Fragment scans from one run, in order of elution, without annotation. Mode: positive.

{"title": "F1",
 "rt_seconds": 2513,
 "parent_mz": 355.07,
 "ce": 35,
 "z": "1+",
 "peakList": [[267.02, 100], [285.06, 16], [337.12, 4], [339.09, 5]]}

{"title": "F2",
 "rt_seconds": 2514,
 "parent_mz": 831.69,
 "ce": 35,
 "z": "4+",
 "peakList": [[758.58, 56], [759.66, 100], [773.21, 44], [813.98, 60], [816.55, 28], [818.66, 93], [1001.74, 61], [1011.87, 30], [1012.57, 50], [1058.48, 39]]}

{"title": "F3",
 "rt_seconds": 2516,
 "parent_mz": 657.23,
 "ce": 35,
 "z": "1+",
 "peakList": [[204.00, 24], [291.94, 10], [366.02, 79], [598.19, 15], [613.36, 12], [621.32, 16], [635.77, 10], [638.92, 55], [639.57, 100], [640.42, 14]]}

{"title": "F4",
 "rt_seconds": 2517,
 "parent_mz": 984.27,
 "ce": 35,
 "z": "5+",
 "peakList": [[927.79, 18], [928.56, 24], [932.41, 95], [1051.44, 16], [1080.66, 28], [1113.49, 16], [1193.60, 23], [1197.75, 16], [1236.84, 16], [1242.89, 100]]}

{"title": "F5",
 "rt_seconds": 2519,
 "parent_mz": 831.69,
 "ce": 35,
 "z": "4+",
 "peakList": [[758.53, 47], [773.22, 69], [798.57, 28], [814.14, 41], [815.75, 28], [818.80, 100], [1001.75, 62], [1002.40, 48], [1058.46, 28], [1069.50, 24]]}

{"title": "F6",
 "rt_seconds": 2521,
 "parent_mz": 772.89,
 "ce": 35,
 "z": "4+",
 "peakList": [[338.26, 20], [680.03, 17], [734.27, 28], [742.45, 24], [871.63, 17], [894.42, 24], [912.10, 46], [918.08, 100], [966.33, 17], [1203.03, 19]]}

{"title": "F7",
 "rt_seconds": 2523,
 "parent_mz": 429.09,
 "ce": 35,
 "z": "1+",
 "peakList": [[318.99, 5], [341.12, 100], [358.52, 11], [411.04, 7]]}

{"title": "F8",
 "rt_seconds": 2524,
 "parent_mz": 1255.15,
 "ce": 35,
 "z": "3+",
 "peakList": [[881.63, 26], [1090.20, 28], [1107.79, 93], [1108.83, 29], [1237.06, 42], [1472.93, 31], [1480.88, 49], [1554.00, 100], [1554.74, 37], [1736.94, 40]]}

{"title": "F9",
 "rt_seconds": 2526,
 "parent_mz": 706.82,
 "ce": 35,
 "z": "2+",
 "peakList": [[221.21, 21], [553.44, 34], [582.92, 24], [593.10, 20], [688.07, 34], [689.24, 63], [815.51, 58], [1001.64, 78], [1023.41, 20], [1164.68, 100]]}

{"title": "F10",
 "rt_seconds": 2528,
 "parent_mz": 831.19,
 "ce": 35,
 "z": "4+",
 "peakList": [[653.25, 36], [758.54, 52], [759.58, 43], [773.16, 50], [813.97, 53], [816.50, 31], [818.61, 100], [1001.68, 96], [1002.40, 59], [1058.16, 46]]}

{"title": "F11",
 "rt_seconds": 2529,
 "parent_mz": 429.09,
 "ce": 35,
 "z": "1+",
 "peakList": [[319.01, 5], [341.08, 100], [358.27, 5], [359.01, 6], [411.04, 8]]}

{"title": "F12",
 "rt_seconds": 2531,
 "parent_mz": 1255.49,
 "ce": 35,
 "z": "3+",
 "peakList": [[749.50, 34], [1012.09, 24], [1107.75, 100], [1134.84, 23], [1158.16, 18], [1190.72, 19], [1193.54, 18], [1230.53, 27], [1234.41, 19], [1236.56, 46]]}

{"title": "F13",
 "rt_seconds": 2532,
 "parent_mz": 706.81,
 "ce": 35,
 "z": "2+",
 "peakList": [[390.25, 24], [582.89, 34], [598.38, 27], [689.22, 31], [815.47, 66], [816.55, 23], [1001.61, 60], [1002.65, 23], [1164.64, 100], [1165.65, 34]]}

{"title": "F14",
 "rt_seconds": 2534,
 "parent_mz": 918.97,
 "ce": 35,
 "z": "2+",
 "peakList": [[787.32, 23], [846.85, 25], [888.27, 27], [897.11, 40], [898.46, 25], [901.78, 53], [1059.66, 100], [1060.64, 48], [1346.72, 63], [1347.75, 39]]}

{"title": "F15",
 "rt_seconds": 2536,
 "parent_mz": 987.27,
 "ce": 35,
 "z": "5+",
 "peakList": [[911.11, 13], [927.97, 27], [932.37, 86], [967.81, 27], [968.72, 13], [1080.19, 43], [1113.10, 18], [1200.97, 15], [1207.75, 15], [1242.68, 100]]}

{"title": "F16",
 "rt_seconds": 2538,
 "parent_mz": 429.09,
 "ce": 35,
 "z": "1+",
 "peakList": [[318.88, 6], [341.11, 100], [358.45, 13], [411.13, 8]]}

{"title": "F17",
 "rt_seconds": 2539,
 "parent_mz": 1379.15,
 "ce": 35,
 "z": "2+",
 "peakList": [[880.90, 15], [936.18, 24], [993.77, 20], [1106.65, 21], [1358.92, 31], [1359.89, 100], [1361.16, 45], [1361.97, 53], [1651.53, 21], [1878.07, 19]]}

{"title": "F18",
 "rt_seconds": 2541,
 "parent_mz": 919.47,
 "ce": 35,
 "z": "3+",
 "peakList": [[889.09, 41], [897.57, 36], [898.25, 100], [901.78, 49], [1037.52, 31], [1059.64, 64], [1060.65, 44], [1085.24, 37], [1346.84, 49], [1347.81, 44]]}

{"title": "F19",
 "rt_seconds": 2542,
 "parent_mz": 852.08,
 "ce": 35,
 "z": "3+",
 "peakList": [[735.66, 54], [779.12, 76], [779.93, 35], [785.35, 34], [834.27, 88], [990.42, 38], [1047.18, 84], [1047.90, 100], [1104.00, 97], [1177.54, 74]]}

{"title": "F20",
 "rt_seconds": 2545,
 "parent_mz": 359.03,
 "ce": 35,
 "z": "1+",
 "peakList": [[267.92, 6], [269.15, 14], [270.14, 18], [271.14, 9], [315.12, 6], [317.96, 6], [327.12, 7], [340.92, 100], [342.10, 6], [359.02, 5]]}

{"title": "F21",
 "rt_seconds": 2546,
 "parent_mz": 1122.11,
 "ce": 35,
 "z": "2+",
 "peakList": [[680.57, 100], [781.59, 56], [1023.82, 22], [1284.78, 29], [1285.87, 21], [1485.04, 46], [1486.03, 23], [1545.78, 25], [1563.93, 51], [1782.19, 29]]}

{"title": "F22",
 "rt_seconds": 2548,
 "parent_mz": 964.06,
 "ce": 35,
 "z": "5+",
 "peakList": [[902.95, 14], [903.73, 23], [911.17, 9], [1147.84, 10], [1152.04, 33], [1172.36, 11], [1203.94, 100], [1204.54, 70], [1270.77, 11], [1309.15, 13]]}

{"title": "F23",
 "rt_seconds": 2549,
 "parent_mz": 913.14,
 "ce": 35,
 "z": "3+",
 "peakList": [[778.36, 38], [816.05, 100], [839.87, 39], [845.86, 55], [863.73, 31], [869.50, 39], [895.85, 16], [997.41, 38], [1125.56, 15], [1232.53, 43]]}

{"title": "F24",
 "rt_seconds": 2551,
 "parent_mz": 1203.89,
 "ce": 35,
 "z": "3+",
 "peakList": [[1140.73, 100], [1147.76, 12], [1171.54, 14], [1185.84, 24], [1186.71, 23], [1288.83, 14], [1418.28, 14], [1462.33, 13], [1562.01, 21], [1611.87, 33]]}

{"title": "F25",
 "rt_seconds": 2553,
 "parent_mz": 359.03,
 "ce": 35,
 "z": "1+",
 "peakList": [[268.13, 6], [269.07, 15], [269.96, 16], [270.96, 8], [315.01, 5], [327.07, 8], [340.37, 16], [341.02, 100], [341.99, 6], [358.87, 7]]}

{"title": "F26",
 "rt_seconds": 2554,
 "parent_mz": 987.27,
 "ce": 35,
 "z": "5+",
 "peakList": [[911.27, 13], [927.91, 12], [932.41, 59], [967.61, 14], [968.44, 13], [1080.45, 34], [1113.38, 15], [1201.43, 11], [1207.56, 17], [1242.80, 100]]}

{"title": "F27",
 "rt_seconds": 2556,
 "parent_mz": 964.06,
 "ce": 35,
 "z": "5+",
 "peakList": [[903.10, 11], [903.74, 10], [941.79, 6], [946.30, 6], [1076.46, 6], [1147.80, 9], [1151.66, 8], [1152.39, 13], [1204.27, 100], [1207.59, 6]]}

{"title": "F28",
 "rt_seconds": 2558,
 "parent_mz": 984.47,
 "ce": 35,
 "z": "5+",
 "peakList": [[911.39, 18], [928.27, 21], [932.22, 39], [932.91, 28], [966.45, 14], [967.45, 19], [968.35, 15], [1080.63, 29], [1177.72, 15], [1242.89, 100]]}

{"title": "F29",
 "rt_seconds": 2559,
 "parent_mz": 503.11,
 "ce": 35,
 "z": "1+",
 "peakList": [[221.11, 8], [265.10, 5], [281.09, 100], [298.11, 5], [298.90, 8], [341.08, 12], [389.01, 6], [415.05, 29], [484.32, 14], [485.10, 23]]}

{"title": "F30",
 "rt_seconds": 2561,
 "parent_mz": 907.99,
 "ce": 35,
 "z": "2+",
 "peakList": [[673.34, 7], [699.47, 7], [742.40, 13], [760.39, 27], [761.42, 7], [778.44, 11], [1037.65, 100], [1038.68, 35], [1150.73, 9], [1324.80, 14]]}

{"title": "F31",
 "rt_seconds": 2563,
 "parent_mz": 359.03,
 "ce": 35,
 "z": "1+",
 "peakList": [[267.99, 5], [268.97, 14], [270.01, 16], [271.16, 8], [287.03, 4], [317.86, 5], [326.95, 7], [340.99, 100], [342.36, 12], [358.67, 7]]}

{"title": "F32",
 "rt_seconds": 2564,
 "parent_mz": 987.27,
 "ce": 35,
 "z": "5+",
 "peakList": [[928.08, 11], [932.48, 63], [967.86, 18], [1013.60, 23], [1051.20, 15], [1080.35, 35], [1113.49, 18], [1207.67, 19], [1236.72, 14], [1242.95, 100]]}

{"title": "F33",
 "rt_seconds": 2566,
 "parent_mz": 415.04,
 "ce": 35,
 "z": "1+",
 "peakList": [[326.99, 100], [344.66, 11], [396.36, 10], [397.18, 12], [399.08, 5]]}

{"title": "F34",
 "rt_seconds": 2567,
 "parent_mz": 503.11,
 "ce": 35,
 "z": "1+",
 "peakList": [[221.00, 9], [280.61, 10], [281.21, 100], [298.99, 6], [341.13, 14], [415.14, 29], [443.97, 6], [483.17, 6], [484.90, 42], [485.92, 6]]}

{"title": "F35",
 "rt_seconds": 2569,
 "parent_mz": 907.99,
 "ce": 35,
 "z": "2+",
 "peakList": [[647.26, 7], [699.47, 8], [742.35, 11], [760.41, 29], [778.50, 11], [1037.65, 100], [1038.68, 35], [1150.72, 6], [1324.78, 13], [1325.85, 6]]}

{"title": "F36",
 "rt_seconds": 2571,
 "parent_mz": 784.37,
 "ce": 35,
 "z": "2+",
 "peakList": [[425.38, 32], [554.30, 55], [580.08, 32], [691.41, 34], [717.42, 80], [830.42, 57], [851.62, 42], [1014.50, 41], [1064.71, 32], [1121.68, 100]]}

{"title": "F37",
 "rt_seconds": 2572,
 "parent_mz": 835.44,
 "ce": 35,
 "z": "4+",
 "peakList": [[758.43, 35], [759.24, 50], [765.29, 36], [780.10, 41], [802.95, 34], [816.64, 38], [817.46, 40], [1008.92, 40], [1011.85, 100], [1049.78, 29]]}

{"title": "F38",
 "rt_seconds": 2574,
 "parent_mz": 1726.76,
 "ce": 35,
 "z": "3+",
 "peakList": [[515.82, 100], [1057.92, 93], [1294.80, 35], [1661.81, 56], [1710.11, 33]]}

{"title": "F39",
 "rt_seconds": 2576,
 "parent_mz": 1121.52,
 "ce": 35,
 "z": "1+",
 "peakList": [[954.45, 35], [993.18, 36], [1007.33, 36], [1085.60, 39], [1091.20, 74], [1092.42, 36], [1098.93, 39], [1102.84, 50], [1103.63, 100], [1104.56, 93]]}

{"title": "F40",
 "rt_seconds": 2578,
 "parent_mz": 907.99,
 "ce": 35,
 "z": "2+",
 "peakList": [[673.32, 6], [699.44, 9], [742.37, 14], [760.35, 29], [778.41, 12], [1037.63, 100], [1038.76, 39], [1150.76, 8], [1237.77, 7], [1324.83, 11]]}

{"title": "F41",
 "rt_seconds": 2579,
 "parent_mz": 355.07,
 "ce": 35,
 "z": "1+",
 "peakList": [[267.08, 100], [284.91, 18], [337.14, 5], [339.18, 5]]}

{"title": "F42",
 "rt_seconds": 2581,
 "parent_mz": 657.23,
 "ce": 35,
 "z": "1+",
 "peakList": [[204.03, 37], [274.21, 16], [292.16, 22], [366.10, 100], [542.95, 18], [598.08, 10], [611.11, 15], [637.53, 13], [638.42, 21], [639.20, 100]]}

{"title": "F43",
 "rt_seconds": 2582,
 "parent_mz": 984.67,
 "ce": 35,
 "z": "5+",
 "peakList": [[911.44, 17], [932.38, 64], [966.59, 26], [967.62, 11], [1013.55, 18], [1051.47, 16], [1074.08, 12], [1080.34, 35], [1193.77, 12], [1242.82, 100]]}

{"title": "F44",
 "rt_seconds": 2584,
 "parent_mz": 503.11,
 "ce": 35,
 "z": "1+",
 "peakList": [[221.14, 8], [281.19, 100], [298.80, 6], [341.01, 12], [415.02, 30], [466.90, 5], [482.81, 5], [484.39, 9], [485.11, 26]]}

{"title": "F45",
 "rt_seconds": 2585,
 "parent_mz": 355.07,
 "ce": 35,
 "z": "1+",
 "peakList": [[267.02, 100], [284.87, 16], [337.06, 6]]}

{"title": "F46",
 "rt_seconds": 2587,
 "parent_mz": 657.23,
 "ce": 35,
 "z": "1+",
 "peakList": [[204.10, 35], [274.19, 11], [292.19, 14], [366.12, 100], [597.33, 6], [598.20, 5], [611.05, 5], [638.39, 8], [639.19, 45], [640.05, 10]]}

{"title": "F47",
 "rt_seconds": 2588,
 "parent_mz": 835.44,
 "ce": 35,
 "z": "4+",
 "peakList": [[758.54, 66], [759.52, 44], [765.40, 100], [780.27, 41], [803.30, 37], [817.10, 35], [817.83, 52], [822.20, 54], [932.76, 32], [1008.74, 48]]}

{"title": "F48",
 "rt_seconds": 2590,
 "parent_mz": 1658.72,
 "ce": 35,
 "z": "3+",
 "peakList": [[1044.98, 26], [1276.57, 32], [1397.87, 80], [1451.27, 34], [1475.01, 73], [1504.92, 53], [1560.43, 30], [1561.53, 94], [1585.33, 100], [1641.36, 41]]}

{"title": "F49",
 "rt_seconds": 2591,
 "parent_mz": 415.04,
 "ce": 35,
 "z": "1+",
 "peakList": [[327.00, 100], [344.80, 12], [396.36, 11], [397.12, 12], [399.00, 5]]}

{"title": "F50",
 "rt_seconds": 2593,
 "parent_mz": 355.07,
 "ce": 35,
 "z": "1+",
 "peakList": [[267.04, 100], [284.93, 18], [336.93, 6], [339.08, 5]]}

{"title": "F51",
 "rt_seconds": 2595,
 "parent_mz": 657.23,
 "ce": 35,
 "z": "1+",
 "peakList": [[204.05, 33], [274.07, 14], [292.08, 14], [366.13, 100], [597.15, 8], [598.02, 6], [621.33, 7], [638.74, 35], [639.40, 15], [640.16, 8]]}

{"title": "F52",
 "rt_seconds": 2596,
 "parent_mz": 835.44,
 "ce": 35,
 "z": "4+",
 "peakList": [[758.56, 57], [759.57, 51], [765.45, 100], [780.29, 72], [803.05, 71], [817.03, 67], [820.24, 68], [822.25, 78], [1008.86, 53], [1291.08, 38]]}

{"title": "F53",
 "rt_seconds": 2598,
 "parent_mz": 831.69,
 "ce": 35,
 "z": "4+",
 "peakList": [[758.72, 35], [759.75, 23], [773.13, 39], [814.46, 43], [816.36, 25], [818.44, 29], [819.19, 72], [1001.95, 100], [1058.39, 52], [1284.28, 31]]}

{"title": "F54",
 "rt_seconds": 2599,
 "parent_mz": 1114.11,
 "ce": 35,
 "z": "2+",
 "peakList": [[680.52, 100], [781.68, 28], [894.75, 18], [1284.99, 33], [1438.38, 21], [1446.69, 13], [1485.04, 55], [1529.81, 27], [1547.80, 63], [1782.02, 32]]}

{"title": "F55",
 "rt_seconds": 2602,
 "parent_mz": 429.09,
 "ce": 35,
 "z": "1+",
 "peakList": [[319.03, 5], [341.13, 100], [358.58, 10], [411.05, 7]]}

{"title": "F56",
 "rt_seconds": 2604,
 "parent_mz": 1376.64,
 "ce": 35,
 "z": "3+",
 "peakList": [[1287.17, 43], [1295.25, 100], [1329.96, 43], [1341.24, 42], [1345.00, 40], [1358.64, 93], [1359.37, 66], [1360.07, 44], [1724.75, 39], [1736.38, 49]]}

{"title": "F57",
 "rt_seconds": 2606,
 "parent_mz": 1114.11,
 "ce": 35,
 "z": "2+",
 "peakList": [[680.57, 100], [781.60, 28], [836.99, 23], [964.25, 26], [1088.30, 23], [1091.36, 31], [1095.73, 34], [1437.81, 30], [1529.57, 24], [1547.54, 23]]}

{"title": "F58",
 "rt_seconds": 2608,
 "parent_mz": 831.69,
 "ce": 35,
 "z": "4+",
 "peakList": [[758.39, 49], [759.69, 61], [773.39, 70], [813.90, 62], [816.60, 48], [818.48, 91], [819.14, 84], [944.49, 40], [1002.05, 100], [1108.73, 28]]}

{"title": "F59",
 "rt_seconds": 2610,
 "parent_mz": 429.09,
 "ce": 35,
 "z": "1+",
 "peakList": [[318.97, 6], [341.06, 100], [358.73, 13], [411.09, 10]]}

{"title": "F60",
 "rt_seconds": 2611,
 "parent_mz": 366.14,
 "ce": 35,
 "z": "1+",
 "peakList": [[138.02, 100], [167.42, 13], [168.04, 63], [186.12, 25], [204.11, 83], [320.24, 5], [325.01, 9], [347.08, 11], [348.01, 39], [349.16, 6]]}

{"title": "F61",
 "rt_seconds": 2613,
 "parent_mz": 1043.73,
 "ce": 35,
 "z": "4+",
 "peakList": [[903.78, 52], [994.46, 39], [1000.16, 45], [1002.73, 43], [1004.83, 57], [1013.22, 43], [1026.37, 100], [1208.42, 50], [1226.29, 51], [1404.28, 40]]}

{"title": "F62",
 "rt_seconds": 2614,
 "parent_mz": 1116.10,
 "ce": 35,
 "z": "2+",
 "peakList": [[608.40, 28], [808.61, 24], [896.51, 27], [937.46, 37], [1043.80, 38], [1089.93, 26], [1098.92, 22], [1531.99, 100], [1533.15, 41], [1691.98, 63]]}

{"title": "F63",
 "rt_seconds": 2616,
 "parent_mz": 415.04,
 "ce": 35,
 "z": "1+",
 "peakList": [[327.08, 100], [344.33, 4], [345.06, 8], [396.34, 8], [397.08, 11]]}

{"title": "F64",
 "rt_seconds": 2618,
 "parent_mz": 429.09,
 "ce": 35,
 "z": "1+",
 "peakList": [[319.01, 7], [341.04, 100], [357.98, 5], [358.77, 8], [411.06, 8]]}

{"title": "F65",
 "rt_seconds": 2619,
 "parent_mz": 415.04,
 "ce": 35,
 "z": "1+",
 "peakList": [[326.99, 100], [344.88, 11], [396.40, 6], [397.15, 13]]}

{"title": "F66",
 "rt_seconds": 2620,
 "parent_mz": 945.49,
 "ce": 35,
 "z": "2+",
 "peakList": [[592.51, 30], [781.39, 26], [799.50, 29], [838.83, 74], [921.54, 39], [1091.67, 100], [1204.92, 30], [1511.63, 26], [1515.62, 24], [1516.31, 24]]}

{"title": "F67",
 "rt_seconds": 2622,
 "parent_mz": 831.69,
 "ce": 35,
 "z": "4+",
 "peakList": [[758.76, 78], [759.99, 76], [813.22, 31], [813.90, 82], [814.72, 43], [818.68, 58], [944.47, 30], [1001.90, 100], [1058.48, 41], [1284.19, 32]]}

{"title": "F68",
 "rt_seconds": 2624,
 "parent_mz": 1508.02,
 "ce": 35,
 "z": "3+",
 "peakList": [[947.73, 58], [1019.89, 54], [1220.20, 53], [1266.66, 62], [1336.81, 59], [1377.82, 82], [1406.03, 81], [1664.14, 100], [1705.60, 63], [1885.72, 43]]}

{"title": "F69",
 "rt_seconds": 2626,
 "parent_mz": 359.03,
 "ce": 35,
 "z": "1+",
 "peakList": [[268.04, 5], [269.05, 13], [269.99, 21], [271.05, 8], [327.12, 7], [340.05, 10], [341.07, 100], [342.15, 5], [358.77, 8]]}

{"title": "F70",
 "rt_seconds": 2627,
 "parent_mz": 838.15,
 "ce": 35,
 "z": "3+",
 "peakList": [[542.55, 9], [819.81, 11], [820.77, 10], [986.19, 100], [986.82, 73], [1036.67, 57], [1037.36, 52], [1086.28, 21], [1143.67, 63], [1144.33, 91]]}

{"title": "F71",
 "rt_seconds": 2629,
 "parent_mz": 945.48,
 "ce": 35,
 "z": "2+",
 "peakList": [[758.58, 34], [799.45, 32], [838.71, 50], [921.63, 39], [924.17, 35], [932.41, 34], [1091.74, 100], [1204.82, 33], [1280.74, 34], [1515.89, 46]]}

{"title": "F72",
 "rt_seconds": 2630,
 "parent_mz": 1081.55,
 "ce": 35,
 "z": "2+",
 "peakList": [[944.30, 19], [946.80, 21], [962.55, 51], [1062.83, 39], [1063.76, 29], [1066.41, 22], [1200.64, 100], [1221.10, 22], [1231.51, 15], [1299.91, 33]]}

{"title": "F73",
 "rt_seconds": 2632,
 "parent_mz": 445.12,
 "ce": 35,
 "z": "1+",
 "peakList": [[330.90, 5], [341.09, 15], [401.11, 4], [425.27, 7], [426.52, 14], [427.15, 31], [428.00, 15], [429.15, 100]]}

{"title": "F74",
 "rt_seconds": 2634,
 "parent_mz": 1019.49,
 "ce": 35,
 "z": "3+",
 "peakList": [[621.43, 37], [807.44, 42], [908.48, 39], [1066.37, 30], [1125.74, 46], [1209.67, 43], [1218.64, 31], [1289.85, 50], [1298.83, 100], [1327.38, 54]]}

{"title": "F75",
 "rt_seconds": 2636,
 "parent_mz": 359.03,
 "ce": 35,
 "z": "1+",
 "peakList": [[268.03, 4], [269.04, 14], [269.96, 20], [271.07, 13], [315.09, 4], [326.86, 8], [331.09, 4], [341.02, 100], [359.08, 7]]}

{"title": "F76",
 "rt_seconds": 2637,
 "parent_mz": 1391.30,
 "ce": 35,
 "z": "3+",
 "peakList": [[1326.88, 67], [1339.51, 55], [1345.18, 100], [1352.49, 76], [1363.52, 63], [1372.82, 93], [1373.72, 98], [1435.20, 69], [1557.43, 84], [1677.53, 79]]}

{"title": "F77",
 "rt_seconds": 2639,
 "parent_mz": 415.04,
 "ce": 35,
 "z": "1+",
 "peakList": [[327.07, 100], [344.77, 11], [396.02, 6], [397.04, 13], [399.14, 4]]}

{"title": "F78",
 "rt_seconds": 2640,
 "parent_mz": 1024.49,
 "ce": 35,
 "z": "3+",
 "peakList": [[635.42, 88], [821.50, 68], [922.58, 100], [993.62, 77], [1125.97, 86], [1210.23, 69], [1218.98, 63], [1296.90, 93], [1306.31, 73], [1463.43, 60]]}

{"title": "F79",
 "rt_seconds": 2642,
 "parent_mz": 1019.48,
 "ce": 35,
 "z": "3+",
 "peakList": [[621.32, 39], [807.32, 44], [908.57, 38], [1066.46, 34], [1125.89, 34], [1209.72, 43], [1290.19, 41], [1299.06, 100], [1327.14, 25], [1456.07, 26]]}

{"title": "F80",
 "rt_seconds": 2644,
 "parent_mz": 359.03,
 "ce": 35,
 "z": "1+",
 "peakList": [[268.02, 5], [269.05, 12], [270.06, 18], [271.03, 7], [314.80, 4], [318.02, 5], [326.94, 8], [341.02, 100], [342.09, 4], [358.78, 5]]}

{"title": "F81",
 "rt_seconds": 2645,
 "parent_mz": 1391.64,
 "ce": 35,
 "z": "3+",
 "peakList": [[1283.58, 38], [1294.97, 36], [1326.97, 100], [1327.89, 42], [1337.06, 30], [1351.21, 32], [1353.07, 40], [1373.97, 28], [1430.21, 41], [1487.93, 35]]}

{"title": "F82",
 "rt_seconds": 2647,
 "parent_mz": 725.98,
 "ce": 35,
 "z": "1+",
 "peakList": [[567.78, 22], [612.05, 30], [648.74, 31], [679.90, 46], [689.24, 37], [704.41, 40], [705.46, 41], [707.26, 100], [708.06, 98], [716.74, 40]]}

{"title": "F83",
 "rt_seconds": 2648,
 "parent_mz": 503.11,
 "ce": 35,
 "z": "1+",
 "peakList": [[220.96, 7], [281.08, 100], [298.72, 8], [341.14, 9], [409.25, 5], [415.07, 30], [443.96, 5], [457.28, 5], [484.47, 18], [485.28, 22]]}

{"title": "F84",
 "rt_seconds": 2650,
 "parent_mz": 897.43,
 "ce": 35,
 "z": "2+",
 "peakList": [[745.47, 27], [796.01, 29], [831.41, 100], [858.50, 25], [879.72, 31], [919.53, 20], [1044.67, 21], [1049.52, 39], [1158.74, 28], [1519.80, 46]]}

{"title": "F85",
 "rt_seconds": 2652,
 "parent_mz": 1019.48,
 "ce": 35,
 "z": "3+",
 "peakList": [[461.40, 38], [621.40, 39], [807.45, 64], [1116.50, 34], [1125.57, 35], [1209.90, 68], [1289.65, 52], [1298.74, 100], [1327.16, 59], [1455.86, 31]]}

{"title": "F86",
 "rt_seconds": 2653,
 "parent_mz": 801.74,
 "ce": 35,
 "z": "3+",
 "peakList": [[469.46, 18], [548.06, 11], [783.86, 9], [790.23, 9], [904.17, 15], [939.60, 15], [968.07, 28], [1041.56, 16], [1106.47, 13], [1115.36, 100]]}

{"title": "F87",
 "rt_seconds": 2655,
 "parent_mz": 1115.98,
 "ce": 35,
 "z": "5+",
 "peakList": [[1056.49, 51], [1085.96, 38], [1099.87, 100], [1103.26, 96], [1184.64, 36], [1200.27, 41], [1206.57, 34], [1224.91, 43], [1229.25, 42], [1386.02, 35]]}

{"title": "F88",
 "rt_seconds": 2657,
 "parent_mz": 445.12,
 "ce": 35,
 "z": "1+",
 "peakList": [[341.13, 26], [351.11, 10], [398.96, 7], [401.06, 8], [407.17, 7], [409.06, 7], [416.37, 7], [426.94, 68], [428.25, 21], [429.07, 100]]}

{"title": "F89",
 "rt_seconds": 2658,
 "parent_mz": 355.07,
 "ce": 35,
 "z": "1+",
 "peakList": [[267.03, 100], [284.92, 19], [339.13, 5]]}

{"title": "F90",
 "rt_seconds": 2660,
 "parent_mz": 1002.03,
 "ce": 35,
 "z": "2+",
 "peakList": [[592.52, 24], [838.80, 36], [912.51, 34], [984.63, 24], [1091.72, 100], [1092.77, 32], [1204.81, 33], [1305.74, 28], [1515.91, 70], [1517.06, 28]]}

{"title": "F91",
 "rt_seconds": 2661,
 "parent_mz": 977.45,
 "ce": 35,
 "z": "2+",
 "peakList": [[915.99, 47], [954.94, 56], [958.56, 76], [959.72, 66], [961.84, 48], [963.08, 65], [1025.18, 50], [1347.46, 81], [1348.09, 56], [1365.72, 100]]}

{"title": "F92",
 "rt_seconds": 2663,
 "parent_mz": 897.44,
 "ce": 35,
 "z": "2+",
 "peakList": [[798.52, 94], [831.48, 83], [850.08, 54], [858.67, 72], [872.09, 72], [878.59, 96], [879.73, 68], [957.34, 100], [959.07, 73], [977.79, 66]]}

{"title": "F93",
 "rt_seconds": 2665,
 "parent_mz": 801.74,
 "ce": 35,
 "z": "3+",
 "peakList": [[469.37, 17], [642.41, 17], [783.51, 57], [784.34, 29], [861.79, 23], [866.66, 21], [872.99, 44], [903.95, 33], [967.97, 30], [1115.37, 100]]}

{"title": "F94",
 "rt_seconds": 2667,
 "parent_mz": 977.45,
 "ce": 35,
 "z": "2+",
 "peakList": [[928.38, 95], [933.91, 79], [955.48, 67], [959.11, 63], [960.77, 73], [963.59, 63], [989.86, 64], [1036.35, 60], [1047.19, 85], [1391.64, 100]]}

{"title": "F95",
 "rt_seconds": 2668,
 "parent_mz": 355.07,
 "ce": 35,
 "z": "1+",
 "peakList": [[267.05, 100], [285.02, 18], [337.04, 5]]}

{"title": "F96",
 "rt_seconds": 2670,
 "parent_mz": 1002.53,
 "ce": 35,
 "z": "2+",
 "peakList": [[700.63, 31], [912.46, 31], [979.63, 71], [983.68, 44], [984.76, 32], [1077.37, 100], [1078.04, 39], [1091.73, 67], [1092.73, 37], [1516.01, 46]]}

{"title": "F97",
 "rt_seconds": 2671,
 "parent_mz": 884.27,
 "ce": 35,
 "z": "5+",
 "peakList": [[866.06, 54], [871.38, 56], [873.16, 54], [911.39, 39], [957.13, 39], [958.92, 85], [969.60, 64], [970.24, 100], [971.59, 52], [996.33, 47]]}

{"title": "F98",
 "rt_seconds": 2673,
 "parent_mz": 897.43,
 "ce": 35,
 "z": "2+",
 "peakList": [[798.66, 37], [861.39, 97], [872.69, 37], [878.93, 50], [959.27, 67], [964.50, 33], [969.83, 100], [972.95, 43], [978.24, 33], [1021.90, 40]]}

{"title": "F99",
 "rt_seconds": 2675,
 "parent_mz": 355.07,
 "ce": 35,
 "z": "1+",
 "peakList": [[267.04, 100], [285.01, 15], [337.10, 5], [339.08, 5]]}

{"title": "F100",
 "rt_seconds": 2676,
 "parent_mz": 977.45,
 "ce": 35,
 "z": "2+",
 "peakList": [[589.22, 30], [887.27, 14], [942.22, 8], [959.57, 25], [1112.92, 12], [1120.40, 8], [1134.76, 7], [1331.69, 9], [1347.63, 15], [1365.63, 100]]}

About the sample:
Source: Homo sapiens
Mass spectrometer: Thermo LTQ XL
Study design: In-gel proteomic characterization of pooled exercise-induced sweat to deepen coverage of the sweat protein content. Pooled sweat was separated on two SDS-PAGE gels with different loading (peptide-based vs protein-based), and gel slices were analysed.
Fraction: gel slice L
Method: gel loaded with 2ug_Protein
Material: sweat
Treatment: exercise on treadmill
Project: The in-gel proteomic characterization of exercise-induced sweat - (part III)
